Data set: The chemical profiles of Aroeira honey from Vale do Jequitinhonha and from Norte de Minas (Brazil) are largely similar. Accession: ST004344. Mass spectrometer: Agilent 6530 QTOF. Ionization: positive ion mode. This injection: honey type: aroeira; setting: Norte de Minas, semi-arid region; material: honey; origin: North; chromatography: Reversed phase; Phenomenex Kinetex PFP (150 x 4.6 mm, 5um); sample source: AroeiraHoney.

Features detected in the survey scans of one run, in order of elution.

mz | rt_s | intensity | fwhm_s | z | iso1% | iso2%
288.081 | 168 | 1.5e3 | 5 | - | - | -
548.156 | 168 | 1.1e3 | 5 | - | - | -
531.160 | 168 | 1.1e3 | 3 | - | - | -
121.031 | 169 | 3.4e3 | 10 | - | - | -
280.131 | 169 | 2.5e3 | 7 | - | - | -
461.059 | 169 | 2.2e3 | 7 | - | - | -
397.119 | 169 | 2.1e3 | 5 | - | - | -
157.048 | 169 | 1.9e3 | 9 | - | - | -
113.057 | 169 | 1.5e3 | 7 | - | - | -
322.118 | 169 | 1.1e3 | 7 | - | - | -
173.029 | 169 | 2.7e3 | 11 | - | - | -
249.030 | 169 | 2.4e3 | 9 | - | - | -
325.024 | 169 | 2.2e3 | 9 | - | - | -
463.069 | 169 | 1.9e3 | 18 | - | - | -
175.022 | 169 | 1.7e3 | 12 | - | - | -
429.111 | 169 | 1.5e3 | 6 | - | - | -
114.059 | 169 | 1.4e3 | 7 | - | - | -
168.959 | 169 | 1.2e3 | 8 | - | - | -
174.969 | 170 | 4.7e3 | 35 | - | - | -
377.103 | 170 | 4.0e3 | 10 | 2 | 26 | -
415.097 | 170 | 3.9e3 | 7 | - | - | -
415.193 | 170 | 3.6e3 | 7 | - | - | -
265.001 | 170 | 2.8e3 | 7 | - | - | -
128.986 | 170 | 2.7e3 | 9 | - | - | -
170.034 | 170 | 2.6e3 | 11 | - | - | -
223.052 | 170 | 2.6e3 | 4 | - | - | -
445.112 | 170 | 2.5e3 | 7 | - | - | -
110.048 | 170 | 2.3e3 | 6 | - | - | -
293.143 | 170 | 1.7e3 | 12 | - | - | -
465.069 | 170 | 1.6e3 | 8 | - | - | -
159.021 | 170 | 1.5e3 | 6 | - | - | -
351.082 | 170 | 1.5e3 | 8 | - | - | -
197.041 | 170 | 1.4e3 | 3 | - | - | -
230.083 | 170 | 3.9e3 | 5 | - | - | -
307.061 | 170 | 3.6e3 | 13 | - | - | -
125.070 | 170 | 3.1e3 | 13 | - | - | -
123.045 | 170 | 1.7e3 | 14 | - | - | -
243.011 | 170 | 1.5e3 | 5 | - | - | -
176.035 | 170 | 1.5e3 | 3 | - | - | -
386.094 | 170 | 1.2e3 | 8 | - | - | -
191.094 | 170 | 1.2e3 | 10 | - | - | -
458.128 | 170 | 1.2e3 | 10 | - | - | -
350.074 | 170 | 1.1e3 | 8 | - | - | -
185.039 | 171 | 4.5e3 | 10 | - | - | -
431.097 | 171 | 3.7e3 | 7 | - | - | -
287.071 | 171 | 2.4e3 | 9 | - | - | -
361.590 | 171 | 2.3e3 | 11 | - | - | -
332.967 | 171 | 2.1e3 | 9 | - | - | -
183.046 | 171 | 1.7e3 | 4 | - | - | -
325.072 | 171 | 1.7e3 | 10 | - | - | -
467.130 | 171 | 1.5e3 | 6 | - | - | -
324.091 | 171 | 1.3e3 | 6 | - | - | -
133.050 | 171 | 4.4e3 | 12 | - | - | -
295.063 | 171 | 3.5e3 | 8 | - | - | -
499.154 | 171 | 1.7e3 | 7 | - | - | -
102.055 | 171 | 1.5e3 | 7 | - | - | -
129.055 | 171 | 1.2e3 | 5 | - | - | -
300.116 | 172 | 3.1e3 | 10 | - | - | -
179.057 | 172 | 2.1e3 | 11 | - | - | -
361.157 | 172 | 1.6e3 | 14 | - | - | -
301.050 | 172 | 1.5e3 | 13 | - | - | -
452.144 | 172 | 1.4e3 | 4 | - | - | -
691.213 | 172 | 1.3e3 | 6 | - | - | -
286.093 | 172 | 1.3e3 | 17 | - | - | -
207.061 | 172 | 1.1e3 | 6 | - | - | -
277.051 | 172 | 2.8e3 | 25 | - | - | -
495.021 | 172 | 2.6e3 | 28 | - | - | -
288.062 | 172 | 2.1e3 | 6 | - | - | -
462.161 | 172 | 2.0e3 | 12 | - | - | -
211.018 | 172 | 2.0e3 | 24 | - | - | -
319.139 | 172 | 1.8e3 | 5 | - | - | -
450.131 | 172 | 1.6e3 | 5 | - | - | -
282.076 | 172 | 1.4e3 | 10 | - | - | -
192.044 | 172 | 1.3e3 | 7 | - | - | -
266.074 | 172 | 1.1e3 | 6 | - | - | -
124.995 | 173 | 3.1e3 | 21 | - | - | -
276.145 | 173 | 2.9e3 | 20 | - | - | -
257.059 | 173 | 2.1e3 | 15 | - | - | -
335.132 | 173 | 2.0e3 | 10 | - | - | -
171.023 | 173 | 1.6e3 | 4 | - | - | -
284.998 | 173 | 1.1e3 | 19 | - | - | -
206.978 | 173 | 1.1e3 | 7 | - | - | -
108.045 | 173 | 4.2e3 | 8 | - | - | -
187.019 | 173 | 3.9e3 | 36 | - | - | -
126.948 | 173 | 3.3e3 | 37 | - | - | -
311.007 | 173 | 2.9e3 | 34 | - | - | -
271.082 | 173 | 2.4e3 | 12 | - | - | -
353.596 | 173 | 1.7e3 | 7 | - | - | -
218.105 | 173 | 1.4e3 | 3 | - | - | -
301.015 | 173 | 1.4e3 | 5 | - | - | -
370.596 | 173 | 1.3e3 | 9 | - | - | -
266.997 | 173 | 1.3e3 | 9 | - | - | -
199.035 | 174 | 4.3e3 | 10 | - | - | -
155.021 | 174 | 4.0e3 | 17 | - | - | -
557.149 | 174 | 2.5e3 | 7 | - | - | -
379.065 | 174 | 2.4e3 | 5 | - | - | -
452.147 | 174 | 2.1e3 | 18 | - | - | -
447.044 | 174 | 2.0e3 | 14 | - | - | -
190.030 | 174 | 1.9e3 | 15 | - | - | -
431.051 | 174 | 1.9e3 | 6 | - | - | -
